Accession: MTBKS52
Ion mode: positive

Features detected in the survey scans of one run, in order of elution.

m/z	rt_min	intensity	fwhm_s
286.896	14.99	1.7e1	7
658.581	14.99	1.7e1	6
379.268	15.00	4.5e1	2
615.378	15.00	3.4e1	4
552.519	15.00	3.4e1	6
608.574	15.00	3.0e1	6
453.760	15.00	2.2e1	5
565.523	15.00	2.0e1	3
435.244	15.00	1.6e1	3
377.306	15.01	6.3e1	5
714.439	15.01	4.1e1	9
644.554	15.01	1.9e1	5
286.901	15.01	1.7e1	6
212.193	15.01	1.5e1	7
282.270	15.02	6.9e1	8
578.525	15.02	3.4e1	4
538.500	15.02	3.4e1	5
113.969	15.02	3.0e1	7
773.454	15.02	1.5e1	2
520.465	15.03	3.6e1	5
554.518	15.03	2.9e1	4
532.456	15.03	2.6e1	7
484.453	15.03	1.9e1	13
976.503	15.04	3.8e1	5
510.478	15.04	3.8e1	7
114.020	15.04	3.4e1	18
606.553	15.04	3.0e1	3
608.581	15.04	2.4e1	4
647.387	15.04	2.0e1	8
243.880	15.04	7.9e1	38
622.579	15.04	3.5e1	5
562.497	15.04	3.1e1	6
137.966	15.04	2.0e1	3
555.400	15.04	1.9e1	4
544.164	15.04	1.7e1	4
656.569	15.04	1.5e1	5
183.963	15.04	1.5e1	5
609.231	15.05	6.7e1	5
576.507	15.05	3.8e1	6
524.480	15.05	3.8e1	9
302.974	15.05	2.6e1	7
616.539	15.05	2.3e1	7
167.985	15.05	1.6e1	3
561.494	15.05	1.4e1	4
522.473	15.06	4.5e1	4
582.549	15.06	2.7e1	3
551.399	15.07	4.8e1	8
829.439	15.07	4.6e1	7
385.184	15.07	3.4e1	5
485.248	15.07	3.2e1	5
622.595	15.07	2.8e1	9
449.238	15.07	2.7e1	4
632.559	15.07	2.4e1	6
480.437	15.07	2.0e1	5
616.388	15.07	2.0e1	4
140.960	15.07	1.9e1	6
634.596	15.08	3.5e1	4
596.573	15.08	2.7e1	5
624.593	15.08	1.9e1	5
514.501	15.08	1.8e1	5
769.354	15.08	1.5e1	6
165.990	15.09	4.9e1	17
731.460	15.09	3.2e1	3
540.506	15.09	2.7e1	5
579.525	15.09	2.0e1	5
628.548	15.09	1.8e1	6
113.971	15.09	4.6e1	7
539.165	15.09	3.7e1	8
588.503	15.09	3.3e1	7
498.471	15.09	2.3e1	9
616.377	15.09	1.6e1	4
167.989	15.09	1.6e1	3
589.517	15.09	1.5e1	7
291.254	15.10	3.4e1	3
604.546	15.10	3.2e1	9
606.542	15.10	2.9e1	4
100.964	15.10	2.5e1	4
549.488	15.10	1.9e1	4
975.492	15.11	7.8e1	8
976.476	15.11	4.8e1	7
773.452	15.11	2.6e1	10
496.216	15.11	2.4e1	6
674.603	15.11	2.3e1	3
509.450	15.11	2.1e1	5
537.499	15.11	2.0e1	2
470.450	15.11	1.5e1	5
100.018	15.12	6.7e1	38
110.023	15.12	6.0e1	54
733.390	15.12	3.9e1	6
634.570	15.12	3.6e1	4
568.547	15.12	3.6e1	6
554.534	15.12	3.4e1	6
508.245	15.12	3.0e1	4
630.550	15.12	2.3e1	6
644.572	15.12	2.0e1	6
516.428	15.12	1.5e1	4
702.624	15.12	1.4e1	3
142.994	15.13	5.5e1	3
620.565	15.13	3.3e1	15
158.967	15.13	2.7e1	3
632.578	15.13	2.2e1	5
593.546	15.13	1.8e1	5
113.520	15.13	1.6e1	3
541.175	15.14	4.6e1	4
284.905	15.14	4.1e1	5
590.519	15.14	3.2e1	3
494.789	15.14	1.9e1	6
544.434	15.15	1.5e1	4
185.989	15.15	1.4e1	8
163.994	15.15	1.4e1	7
522.476	15.15	4.0e1	4
526.506	15.15	2.8e1	8
117.965	15.15	2.5e1	9
167.982	15.15	1.7e1	9
495.445	15.15	1.6e1	4
223.986	15.16	6.0e1	41
145.961	15.16	5.0e1	9
644.585	15.16	2.4e1	4
635.581	15.16	1.9e1	8
115.971	15.17	6.4e1	29
552.513	15.17	4.9e1	3
622.585	15.17	4.4e1	6
101.015	15.17	4.0e1	38
496.462	15.17	3.9e1	11
138.982	15.17	3.6e1	18
592.537	15.17	3.6e1	4
537.489	15.17	3.3e1	7
618.559	15.17	3.3e1	6
611.427	15.17	2.0e1	3
539.517	15.17	2.0e1	4
928.153	15.17	1.4e1	6
471.307	15.18	5.0e1	4
678.421	15.18	2.8e1	7
660.611	15.18	2.5e1	3
607.553	15.18	2.3e1	7
146.981	15.18	2.2e1	5
549.502	15.18	2.1e1	4
977.520	15.18	1.7e1	6
124.970	15.18	1.6e1	8
102.512	15.18	1.4e1	10
524.488	15.19	4.0e1	6
515.321	15.20	5.5e1	6
508.466	15.20	3.4e1	5
610.588	15.20	3.2e1	5
313.896	15.20	2.9e1	11
516.342	15.20	2.6e1	4
484.457	15.20	2.2e1	5
447.232	15.20	1.8e1	4
500.495	15.20	1.4e1	5
515.328	15.20	5.7e1	12
548.479	15.20	4.4e1	7
520.452	15.20	3.4e1	9
623.584	15.20	2.2e1	5
652.608	15.20	2.2e1	6
504.425	15.20	2.0e1	7
525.503	15.20	1.7e1	7
145.957	15.21	4.9e1	19
620.574	15.21	4.3e1	8
799.484	15.21	3.7e1	4
590.515	15.21	3.5e1	3
532.459	15.21	3.0e1	4
137.973	15.21	1.8e1	6
507.462	15.21	1.4e1	3
604.542	15.22	3.4e1	4
674.620	15.22	2.9e1	7
605.547	15.22	2.3e1	5
523.476	15.22	2.3e1	12
244.884	15.22	1.9e1	6
183.963	15.22	1.8e1	5
566.530	15.23	4.3e1	16
618.550	15.23	3.5e1	13
650.609	15.23	3.2e1	4
553.505	15.23	2.8e1	8
658.579	15.23	2.3e1	6
286.899	15.23	2.2e1	8
674.600	15.23	2.0e1	5
735.399	15.23	1.9e1	3
528.519	15.23	1.5e1	5
591.225	15.24	7.0e1	4
536.487	15.24	5.6e1	10
564.510	15.24	4.8e1	9
824.496	15.24	4.6e1	6
540.516	15.24	3.3e1	5
539.495	15.24	2.7e1	5
111.789	15.24	1.6e1	5
649.591	15.24	1.5e1	5
497.453	15.24	1.4e1	4
245.881	15.25	3.3e1	6
672.582	15.25	2.6e1	4
530.444	15.25	2.2e1	6
589.209	15.26	7.4e1	5
186.977	15.26	6.8e1	23
799.465	15.26	4.4e1	9
824.484	15.26	4.1e1	9
646.401	15.26	2.0e1	3
539.162	15.26	1.6e1	6
589.201	15.26	5.8e1	6
165.994	15.26	5.0e1	9
592.546	15.26	4.1e1	5
241.881	15.26	2.6e1	6
